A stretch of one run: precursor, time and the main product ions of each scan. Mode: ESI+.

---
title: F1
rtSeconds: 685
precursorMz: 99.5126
masses: [74.937, 83.083, 87.986, 88.005, 97.009, 98.010]
heights: [15, 8, 22, 57, 100, 31]

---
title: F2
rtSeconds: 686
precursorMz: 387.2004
masses: [80.949, 127.969, 133.977, 149.022, 159.116, 169.158, 184.073, 184.889, 188.909, 190.903, 191.029, 222.187, 233.894, 256.823, 304.981, 308.865, 339.349, 341.967, 346.982, 359.811, 361.913, 368.324, 379.823, 383.793, 385.262, 385.321, 385.349, 387.199]
heights: [7, 5, 5, 6, 5, 6, 8, 8, 4, 8, 4, 7, 6, 4, 6, 5, 6, 6, 6, 5, 5, 8, 5, 6, 25, 5, 5, 100]

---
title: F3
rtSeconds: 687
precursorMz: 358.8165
masses: [80.945, 89.056, 107.952, 180.087, 184.896, 188.904, 190.899, 191.902, 217.104, 228.851, 269.835, 287.833, 308.909, 312.750, 315.776, 315.825, 328.826, 337.810, 339.269, 352.838, 357.189, 357.254]
heights: [63, 71, 37, 45, 92, 37, 100, 35, 53, 41, 41, 57, 49, 37, 43, 33, 35, 37, 43, 39, 92, 33]

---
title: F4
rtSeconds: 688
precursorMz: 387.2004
masses: [80.947, 82.942, 119.977, 151.114, 160.914, 222.157, 244.779, 244.962, 249.151, 257.056, 283.161, 286.804, 336.750, 338.838, 339.339, 341.183, 342.761, 357.796, 363.066, 368.971, 379.824, 383.233, 385.182, 385.220, 385.258, 387.199]
heights: [17, 7, 9, 11, 9, 4, 6, 8, 18, 6, 12, 7, 6, 5, 10, 6, 7, 7, 9, 7, 5, 5, 11, 4, 27, 100]

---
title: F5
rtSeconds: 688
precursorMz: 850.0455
masses: [87.044, 108.085, 145.083, 183.952, 193.015, 203.126, 224.163, 255.060, 261.162, 299.920, 313.098, 339.147, 349.253, 364.904, 485.088, 515.675, 530.740, 577.657, 655.973, 675.979, 785.972, 805.535, 807.912, 808.012, 809.011, 814.525, 848.255, 850.052]
heights: [49, 13, 18, 11, 9, 13, 10, 13, 11, 11, 9, 10, 14, 9, 14, 11, 9, 9, 16, 16, 9, 16, 13, 100, 39, 10, 10, 48]

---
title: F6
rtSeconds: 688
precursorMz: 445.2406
masses: [80.950, 82.945, 107.970, 184.888, 190.907, 242.846, 254.822, 263.971, 267.323, 277.910, 280.881, 284.805, 285.063, 309.179, 334.813, 342.195, 342.776, 343.758, 344.746, 392.831, 398.736, 400.727, 418.742, 424.850, 443.257, 443.292, 443.330, 445.238]
heights: [5, 5, 6, 5, 7, 3, 5, 6, 3, 10, 5, 5, 5, 7, 5, 3, 5, 6, 5, 8, 4, 3, 3, 5, 3, 10, 19, 100]

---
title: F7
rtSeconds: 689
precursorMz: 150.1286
masses: [128.984, 133.928, 135.054, 135.113, 150.130]
heights: [6, 5, 6, 12, 100]

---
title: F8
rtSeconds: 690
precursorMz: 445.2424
masses: [90.975, 128.956, 134.073, 143.015, 161.021, 162.906, 164.974, 200.865, 201.043, 219.033, 241.101, 258.989, 260.958, 262.932, 274.968, 292.773, 307.881, 329.825, 349.785, 355.006, 375.158, 389.977, 398.733, 399.244, 403.676, 443.268, 443.338, 445.244]
heights: [8, 9, 13, 12, 8, 10, 13, 10, 9, 8, 8, 8, 14, 12, 12, 17, 10, 9, 9, 9, 15, 10, 11, 15, 8, 12, 16, 100]

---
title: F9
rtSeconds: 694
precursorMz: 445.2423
masses: [80.947, 82.945, 95.009, 135.001, 140.953, 163.034, 164.907, 184.888, 218.090, 274.791, 275.881, 302.905, 306.890, 340.777, 341.207, 344.773, 364.983, 399.164, 399.238, 402.062, 405.762, 408.239, 420.999, 426.499, 442.337, 443.293, 443.335, 445.238]
heights: [28, 7, 9, 8, 8, 9, 6, 8, 8, 12, 7, 9, 6, 7, 12, 10, 7, 9, 38, 7, 9, 7, 7, 10, 7, 7, 37, 100]

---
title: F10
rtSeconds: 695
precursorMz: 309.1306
masses: [80.022, 80.947, 82.914, 82.947, 83.091, 90.977, 135.003, 140.071, 140.910, 140.957, 203.070, 233.182, 270.278, 285.899, 291.163, 301.074, 307.224, 307.267, 309.132]
heights: [16, 20, 10, 30, 18, 9, 16, 11, 24, 9, 6, 15, 12, 8, 7, 8, 9, 11, 100]

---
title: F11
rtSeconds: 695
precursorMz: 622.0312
masses: [183.063, 184.888, 190.904, 200.115, 233.908, 242.841, 243.132, 245.942, 247.136, 276.844, 290.002, 290.824, 302.821, 330.241, 344.894, 364.887, 401.139, 413.744, 452.724, 537.173, 558.021, 573.365, 574.368, 618.403, 619.367, 619.470, 620.384, 622.029]
heights: [7, 9, 23, 7, 7, 7, 8, 7, 7, 8, 8, 8, 10, 8, 7, 8, 23, 9, 11, 7, 11, 16, 12, 7, 100, 11, 24, 61]

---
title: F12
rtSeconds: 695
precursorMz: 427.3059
masses: [90.976, 112.895, 129.170, 184.893, 195.780, 216.930, 233.153, 235.908, 252.873, 256.820, 258.804, 263.045, 266.852, 283.103, 284.813, 298.848, 302.965, 334.895, 368.931, 378.871, 381.826, 385.237, 387.771, 425.223, 427.303]
heights: [6, 8, 6, 10, 15, 4, 7, 7, 6, 8, 9, 7, 8, 10, 6, 5, 7, 8, 6, 5, 8, 5, 5, 5, 100]

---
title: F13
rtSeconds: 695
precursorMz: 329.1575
masses: [151.034, 158.957, 162.904, 164.007, 190.904, 194.876, 221.869, 232.873, 234.903, 235.902, 236.831, 236.893, 255.887, 263.094, 263.903, 265.899, 279.912, 281.906, 285.801, 286.900, 286.971, 292.037, 306.856, 311.207, 327.175, 327.222, 327.259, 329.158]
heights: [10, 8, 16, 9, 10, 8, 6, 6, 7, 32, 8, 10, 9, 10, 21, 9, 7, 19, 15, 7, 7, 7, 10, 7, 10, 13, 7, 100]

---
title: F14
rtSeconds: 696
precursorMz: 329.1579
masses: [90.975, 97.100, 100.048, 116.981, 194.092, 194.876, 200.863, 230.893, 232.885, 235.901, 236.895, 240.883, 245.865, 245.888, 248.897, 259.892, 263.895, 281.905, 282.904, 283.906, 284.150, 286.907, 286.969, 308.308, 311.279, 329.160]
heights: [10, 5, 10, 14, 10, 11, 16, 12, 8, 8, 8, 11, 9, 12, 11, 6, 8, 10, 9, 8, 11, 9, 8, 10, 7, 100]

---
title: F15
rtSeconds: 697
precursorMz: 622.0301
masses: [108.088, 117.090, 150.979, 185.891, 198.051, 210.874, 214.124, 234.171, 245.940, 278.782, 288.829, 312.104, 333.181, 333.948, 347.243, 485.252, 485.333, 496.309, 500.256, 543.666, 573.364, 574.596, 579.903, 618.848, 619.364, 619.432, 620.364, 622.024]
heights: [10, 17, 9, 10, 9, 9, 9, 8, 10, 8, 8, 10, 13, 10, 10, 9, 10, 9, 8, 9, 17, 10, 8, 9, 78, 12, 28, 100]

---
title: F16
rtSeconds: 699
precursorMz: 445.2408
masses: [107.971, 138.980, 140.069, 159.079, 162.993, 177.110, 184.890, 219.082, 242.020, 242.837, 282.802, 284.814, 341.199, 342.748, 380.825, 388.204, 393.884, 399.231, 400.230, 402.224, 403.758, 422.947, 442.885, 443.211, 443.297, 443.337, 443.426, 445.244]
heights: [9, 8, 10, 9, 7, 10, 7, 9, 6, 7, 6, 6, 7, 6, 7, 6, 8, 30, 7, 6, 8, 6, 11, 6, 23, 20, 8, 100]

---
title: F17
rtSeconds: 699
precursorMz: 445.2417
masses: [80.946, 107.967, 161.020, 184.888, 184.978, 190.898, 216.924, 247.032, 256.918, 260.978, 267.047, 272.794, 275.888, 304.809, 325.022, 343.757, 344.766, 352.808, 353.228, 361.791, 378.983, 386.161, 399.237, 399.856, 424.267, 443.225, 443.334, 445.242]
heights: [9, 5, 7, 6, 4, 3, 5, 4, 4, 4, 6, 3, 4, 7, 8, 5, 3, 4, 7, 6, 4, 5, 11, 7, 4, 4, 23, 100]

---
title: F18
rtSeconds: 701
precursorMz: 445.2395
masses: [80.949, 98.957, 107.965, 139.069, 191.902, 196.981, 215.014, 234.929, 238.946, 274.034, 275.954, 323.954, 329.168, 338.335, 342.764, 352.805, 353.230, 373.725, 387.196, 399.230, 400.226, 400.772, 406.862, 421.354, 443.148, 443.281, 443.333, 445.241]
heights: [13, 9, 6, 5, 6, 5, 4, 7, 5, 7, 5, 8, 6, 7, 12, 8, 7, 6, 7, 17, 5, 5, 7, 6, 7, 8, 22, 100]

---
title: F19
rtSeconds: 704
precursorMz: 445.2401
masses: [80.948, 82.944, 89.055, 90.948, 90.977, 107.966, 140.959, 181.052, 185.132, 205.124, 227.052, 242.843, 243.077, 244.840, 256.921, 274.993, 275.082, 285.820, 290.857, 296.787, 315.288, 399.242, 400.732, 421.965, 424.893, 443.059, 443.332, 445.239]
heights: [8, 9, 9, 16, 20, 24, 10, 12, 9, 11, 8, 10, 7, 8, 8, 12, 8, 12, 10, 7, 7, 24, 13, 13, 7, 9, 41, 100]

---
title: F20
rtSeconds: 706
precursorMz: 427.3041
masses: [82.944, 90.976, 119.957, 159.010, 163.001, 196.873, 198.859, 208.918, 215.101, 282.249, 290.838, 294.788, 309.710, 310.806, 310.940, 316.803, 333.209, 365.218, 379.868, 383.908, 384.987, 385.860, 390.344, 407.130, 408.353, 425.246, 425.285, 427.304]
heights: [8, 9, 8, 7, 14, 7, 6, 8, 7, 6, 8, 6, 11, 6, 6, 7, 7, 7, 7, 6, 6, 7, 6, 7, 8, 8, 8, 100]

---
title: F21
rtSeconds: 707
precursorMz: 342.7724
masses: [80.946, 82.943, 90.971, 97.102, 140.965, 172.055, 184.885, 189.008, 198.863, 212.100, 216.920, 237.141, 257.113, 272.808, 280.906, 284.808, 285.131, 291.017, 297.152, 312.911, 340.917, 341.074, 341.159, 341.200, 341.232, 341.265]
heights: [19, 7, 6, 8, 10, 11, 10, 12, 13, 8, 8, 11, 6, 10, 7, 8, 7, 10, 7, 6, 13, 9, 10, 41, 100, 16]

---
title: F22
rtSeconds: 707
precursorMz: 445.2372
masses: [80.916, 80.947, 89.059, 133.975, 135.058, 167.068, 184.888, 192.187, 196.867, 202.897, 243.946, 244.982, 251.036, 277.134, 277.970, 278.790, 314.778, 342.777, 344.760, 355.773, 359.162, 383.801, 388.286, 399.238, 426.742, 443.295, 443.336, 445.242]
heights: [9, 47, 8, 8, 10, 7, 12, 8, 10, 8, 12, 8, 8, 9, 8, 10, 9, 16, 8, 7, 8, 8, 8, 10, 7, 20, 46, 100]

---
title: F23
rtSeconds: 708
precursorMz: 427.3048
masses: [80.947, 90.977, 133.104, 140.065, 140.889, 184.885, 190.896, 204.873, 205.002, 214.164, 256.724, 256.822, 256.888, 258.814, 261.074, 278.823, 288.134, 295.307, 296.858, 360.788, 384.344, 384.936, 388.783, 424.333, 427.301]
heights: [7, 6, 6, 7, 5, 3, 8, 4, 4, 5, 4, 5, 5, 4, 7, 6, 3, 6, 4, 8, 6, 4, 3, 4, 100]

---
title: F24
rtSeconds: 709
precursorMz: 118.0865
masses: [90.060, 118.087]
heights: [5, 100]

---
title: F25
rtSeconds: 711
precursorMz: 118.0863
masses: [94.944, 118.087]
heights: [3, 100]

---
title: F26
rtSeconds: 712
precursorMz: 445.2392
masses: [80.946, 174.984, 206.893, 216.914, 217.073, 226.955, 233.026, 242.854, 244.807, 251.015, 265.044, 271.058, 284.821, 290.935, 324.904, 341.198, 353.202, 399.232, 399.868, 400.715, 402.720, 430.222, 439.821, 443.219, 443.274, 443.298, 443.331, 445.243]
heights: [4, 10, 5, 5, 7, 6, 5, 7, 6, 7, 5, 5, 5, 5, 7, 5, 7, 12, 6, 4, 5, 6, 7, 4, 11, 9, 12, 100]

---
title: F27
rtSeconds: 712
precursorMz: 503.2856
masses: [87.047, 107.966, 176.034, 184.892, 247.041, 284.812, 335.693, 343.222, 344.942, 352.790, 391.902, 398.746, 400.743, 400.979, 430.746, 430.893, 437.981, 444.769, 444.855, 457.275, 458.284, 459.986, 461.006, 464.692, 476.730, 501.314, 501.392, 503.286]
heights: [7, 6, 6, 10, 6, 8, 6, 7, 9, 6, 6, 6, 6, 6, 8, 8, 8, 12, 7, 10, 10, 8, 7, 7, 6, 23, 6, 100]

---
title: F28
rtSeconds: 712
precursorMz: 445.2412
masses: [80.949, 107.968, 158.020, 163.072, 206.074, 240.845, 266.081, 274.926, 288.842, 297.746, 304.108, 306.899, 319.150, 332.828, 341.192, 342.781, 344.769, 374.048, 378.727, 399.239, 404.989, 410.909, 418.955, 420.982, 443.279, 443.338, 443.465, 445.241]
heights: [4, 7, 6, 5, 5, 5, 5, 7, 7, 6, 6, 5, 5, 6, 5, 7, 5, 5, 6, 7, 6, 9, 6, 8, 6, 22, 5, 100]

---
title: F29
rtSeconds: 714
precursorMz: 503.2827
masses: [80.949, 102.075, 115.967, 132.989, 138.909, 184.887, 185.891, 187.948, 197.080, 200.822, 242.811, 256.815, 265.255, 276.801, 285.812, 336.844, 343.044, 352.932, 356.158, 381.744, 400.235, 433.013, 457.272, 464.906, 478.146, 501.313, 501.363, 503.285]
heights: [19, 7, 5, 6, 4, 5, 5, 5, 5, 6, 7, 6, 7, 7, 7, 5, 6, 7, 5, 7, 5, 5, 11, 6, 6, 15, 8, 100]

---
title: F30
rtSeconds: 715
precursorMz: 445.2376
masses: [82.945, 107.967, 162.903, 183.070, 184.889, 216.919, 256.895, 270.866, 277.032, 278.827, 289.181, 295.180, 300.872, 353.004, 353.227, 355.811, 371.231, 385.809, 399.238, 401.151, 402.254, 403.893, 404.955, 423.972, 439.843, 443.275, 443.339, 445.242]
heights: [6, 8, 8, 12, 11, 14, 6, 9, 7, 10, 10, 7, 6, 8, 7, 11, 7, 7, 14, 7, 7, 7, 7, 6, 8, 9, 30, 100]

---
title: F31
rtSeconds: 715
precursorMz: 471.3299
masses: [80.948, 83.080, 116.962, 162.910, 173.016, 175.039, 176.011, 184.891, 185.146, 190.905, 230.878, 251.043, 267.254, 270.971, 273.270, 284.814, 302.827, 309.881, 311.933, 314.914, 400.993, 412.944, 429.966, 432.951, 468.484, 469.309, 469.357, 471.329]
heights: [13, 3, 4, 11, 4, 5, 4, 4, 6, 14, 5, 7, 4, 5, 4, 3, 8, 4, 4, 5, 3, 4, 5, 6, 4, 5, 4, 100]

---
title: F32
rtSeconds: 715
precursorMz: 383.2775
masses: [80.946, 82.946, 133.972, 153.099, 172.980, 182.892, 183.101, 201.173, 211.098, 216.929, 216.966, 264.872, 295.156, 312.809, 319.175, 320.294, 326.111, 331.239, 335.130, 336.866, 338.336, 339.344, 340.711, 341.193, 356.826, 361.816, 381.248, 383.277]
heights: [9, 7, 11, 11, 6, 8, 7, 11, 8, 12, 8, 6, 7, 11, 9, 9, 9, 7, 6, 11, 18, 14, 9, 7, 13, 12, 7, 100]

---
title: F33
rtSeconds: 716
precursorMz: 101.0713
masses: [89.003, 98.008, 101.070]
heights: [5, 19, 100]

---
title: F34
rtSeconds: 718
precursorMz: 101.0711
masses: [98.006, 101.071]
heights: [5, 100]

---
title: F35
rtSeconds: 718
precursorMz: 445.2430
masses: [80.948, 107.966, 108.109, 162.020, 177.051, 184.886, 221.127, 245.108, 247.056, 247.995, 250.927, 257.045, 276.946, 283.057, 304.949, 313.821, 325.206, 338.313, 341.194, 362.983, 399.237, 400.673, 425.000, 425.303, 429.376, 443.279, 443.333, 445.239]
heights: [17, 11, 9, 5, 7, 6, 7, 6, 6, 6, 7, 7, 5, 5, 5, 10, 7, 6, 11, 5, 8, 6, 6, 6, 7, 7, 23, 100]

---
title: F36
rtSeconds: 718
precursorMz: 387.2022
masses: [74.940, 82.944, 95.090, 115.967, 116.069, 138.906, 145.885, 161.022, 182.894, 186.039, 190.902, 217.042, 218.863, 249.074, 260.844, 270.958, 283.154, 284.824, 286.793, 340.791, 341.195, 367.940, 384.968, 385.201, 385.258, 385.297, 387.198]
heights: [9, 8, 4, 5, 7, 3, 11, 6, 4, 7, 7, 5, 6, 5, 4, 7, 7, 4, 6, 7, 15, 4, 7, 11, 45, 10, 100]

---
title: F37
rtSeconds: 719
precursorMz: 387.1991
masses: [80.946, 107.965, 146.904, 170.133, 184.979, 205.018, 266.980, 267.984, 282.824, 283.156, 322.001, 337.229, 342.219, 342.762, 346.949, 363.990, 368.813, 381.815, 384.997, 385.185, 385.219, 385.252, 385.291, 387.200]
heights: [7, 6, 6, 5, 8, 4, 3, 5, 3, 12, 7, 5, 6, 7, 4, 5, 4, 5, 8, 4, 5, 59, 28, 100]

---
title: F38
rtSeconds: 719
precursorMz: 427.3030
masses: [80.947, 90.976, 124.114, 141.143, 190.894, 198.863, 200.848, 242.850, 257.104, 258.769, 268.976, 269.831, 291.855, 305.127, 330.999, 340.104, 342.750, 363.808, 373.807, 379.823, 382.907, 385.217, 386.830, 388.709, 425.208, 425.289, 425.446, 427.300]
heights: [14, 18, 4, 5, 7, 3, 3, 10, 6, 4, 4, 3, 5, 3, 4, 4, 3, 4, 4, 4, 5, 3, 5, 4, 5, 5, 4, 100]

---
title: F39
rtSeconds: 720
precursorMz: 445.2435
masses: [80.946, 90.977, 107.965, 157.996, 184.894, 192.898, 205.220, 218.921, 219.006, 247.949, 269.206, 275.869, 285.812, 301.823, 303.794, 338.851, 339.055, 341.200, 342.777, 379.755, 397.151, 399.215, 400.236, 400.802, 443.301, 443.338, 443.684, 445.244]
heights: [17, 9, 4, 4, 4, 5, 8, 5, 5, 7, 3, 5, 4, 4, 4, 4, 4, 7, 5, 6, 5, 4, 7, 4, 13, 17, 8, 100]

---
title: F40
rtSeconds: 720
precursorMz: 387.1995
masses: [80.946, 82.944, 90.979, 97.066, 115.967, 149.028, 162.906, 166.061, 190.887, 236.022, 261.893, 273.149, 283.161, 284.160, 284.814, 295.224, 297.887, 308.823, 342.197, 342.776, 343.782, 343.970, 344.902, 385.254, 385.291, 387.202]
heights: [8, 6, 4, 9, 7, 7, 5, 5, 5, 6, 5, 4, 5, 5, 5, 7, 7, 6, 4, 4, 7, 4, 6, 36, 43, 100]

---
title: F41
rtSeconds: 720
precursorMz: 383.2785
masses: [80.947, 115.963, 123.108, 181.131, 221.010, 223.052, 283.148, 317.859, 329.129, 338.322, 343.130, 345.201, 367.204, 383.275]
heights: [11, 7, 10, 10, 10, 9, 7, 9, 5, 9, 8, 5, 6, 100]

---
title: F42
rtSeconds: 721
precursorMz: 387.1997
masses: [80.949, 90.976, 138.906, 220.868, 236.858, 244.868, 251.089, 275.050, 285.814, 290.860, 292.111, 295.177, 297.887, 300.835, 326.354, 339.330, 340.050, 341.190, 341.970, 344.902, 349.107, 353.809, 360.809, 365.816, 384.822, 385.139, 385.257, 387.197]
heights: [14, 7, 10, 9, 7, 8, 6, 5, 8, 10, 5, 7, 6, 4, 7, 5, 6, 13, 5, 5, 8, 11, 4, 5, 6, 5, 48, 100]

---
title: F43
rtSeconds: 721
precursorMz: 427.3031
masses: [80.948, 82.947, 115.963, 139.997, 143.959, 184.896, 190.899, 192.874, 212.174, 222.981, 226.952, 258.876, 260.809, 315.088, 319.827, 340.769, 353.003, 356.806, 365.818, 366.197, 380.843, 381.778, 382.763, 383.261, 384.728, 422.518, 425.297]
heights: [50, 31, 56, 44, 100, 60, 67, 33, 56, 31, 50, 31, 29, 58, 38, 38, 37, 83, 48, 42, 50, 54, 21, 48, 23, 31, 38]

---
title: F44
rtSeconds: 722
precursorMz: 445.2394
masses: [80.949, 137.964, 140.892, 148.007, 218.856, 242.281, 242.850, 249.035, 275.144, 284.813, 305.085, 306.891, 341.194, 342.775, 382.353, 385.221, 385.295, 386.966, 397.170, 399.233, 400.242, 400.713, 425.366, 425.812, 443.224, 443.287, 443.340, 445.238]
heights: [14, 7, 3, 5, 5, 4, 4, 5, 5, 7, 6, 4, 6, 7, 4, 5, 4, 7, 4, 18, 8, 4, 4, 3, 12, 7, 20, 100]

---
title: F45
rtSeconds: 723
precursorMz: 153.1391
masses: [94.032, 95.086, 97.005, 110.072, 125.048, 134.933, 153.141]
heights: [6, 5, 9, 12, 9, 7, 100]

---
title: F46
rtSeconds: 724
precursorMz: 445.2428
masses: [80.950, 82.943, 90.976, 101.021, 101.066, 107.971, 139.054, 216.841, 216.944, 225.879, 242.838, 249.137, 262.863, 275.093, 278.931, 283.995, 290.842, 302.800, 341.190, 346.789, 358.053, 385.121, 399.229, 400.695, 443.234, 443.282, 443.343, 445.241]
heights: [13, 6, 4, 7, 4, 10, 5, 4, 8, 4, 6, 9, 4, 5, 4, 4, 5, 5, 5, 7, 7, 5, 8, 5, 5, 11, 28, 100]

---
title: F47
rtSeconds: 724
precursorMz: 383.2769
masses: [79.018, 80.947, 83.083, 87.043, 106.040, 139.112, 139.916, 140.116, 156.135, 174.122, 184.890, 213.974, 214.799, 216.923, 218.849, 244.068, 256.133, 283.153, 291.067, 323.195, 329.264, 334.830, 340.975, 373.826, 381.163, 381.751, 383.277]
heights: [12, 8, 9, 10, 16, 9, 6, 6, 10, 15, 9, 8, 10, 6, 7, 8, 7, 6, 8, 10, 11, 6, 16, 8, 10, 9, 100]

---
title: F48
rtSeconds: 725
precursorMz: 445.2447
masses: [80.950, 107.969, 145.992, 158.978, 168.028, 184.888, 202.901, 242.848, 243.190, 267.981, 287.135, 288.952, 305.831, 308.934, 326.755, 334.819, 342.774, 343.760, 345.181, 351.025, 364.983, 365.922, 399.231, 400.238, 404.127, 406.739, 443.335, 445.242]
heights: [5, 8, 5, 6, 7, 3, 4, 4, 3, 4, 3, 5, 4, 3, 3, 4, 4, 4, 3, 3, 4, 4, 6, 4, 6, 4, 23, 100]

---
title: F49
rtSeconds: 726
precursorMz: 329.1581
masses: [90.977, 118.966, 131.003, 136.046, 161.024, 162.911, 164.031, 180.915, 191.901, 212.064, 218.028, 263.889, 264.896, 265.886, 266.892, 280.905, 281.908, 286.884, 286.976, 287.877, 287.970, 296.688, 302.963, 303.916, 308.893, 314.146, 327.208, 329.157]
heights: [5, 6, 6, 5, 6, 13, 7, 7, 4, 5, 6, 8, 4, 4, 6, 5, 10, 6, 4, 5, 7, 10, 6, 7, 7, 4, 6, 100]

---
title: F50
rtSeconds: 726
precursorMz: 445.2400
masses: [80.947, 101.069, 198.863, 235.043, 242.846, 255.980, 258.890, 276.871, 279.003, 280.778, 281.179, 314.923, 315.187, 318.973, 322.187, 323.815, 332.807, 341.195, 358.195, 363.005, 380.796, 398.871, 399.236, 400.226, 402.727, 443.197, 443.336, 445.243]
heights: [5, 6, 5, 4, 13, 6, 7, 4, 5, 5, 5, 5, 5, 6, 4, 6, 4, 4, 5, 4, 6, 5, 7, 4, 12, 4, 22, 100]

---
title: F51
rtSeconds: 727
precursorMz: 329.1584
masses: [83.088, 96.912, 98.985, 118.965, 126.974, 143.008, 162.915, 174.127, 174.993, 209.188, 229.904, 230.898, 236.900, 242.849, 245.885, 263.893, 281.895, 282.887, 283.148, 283.901, 286.994, 305.196, 308.179, 325.076, 326.001, 327.042, 327.175, 329.156]
heights: [9, 7, 6, 6, 5, 7, 9, 8, 6, 7, 10, 7, 9, 6, 7, 11, 19, 8, 10, 8, 6, 11, 6, 7, 6, 6, 8, 100]

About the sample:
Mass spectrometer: maXis
This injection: run type: pooled QC
Dataset: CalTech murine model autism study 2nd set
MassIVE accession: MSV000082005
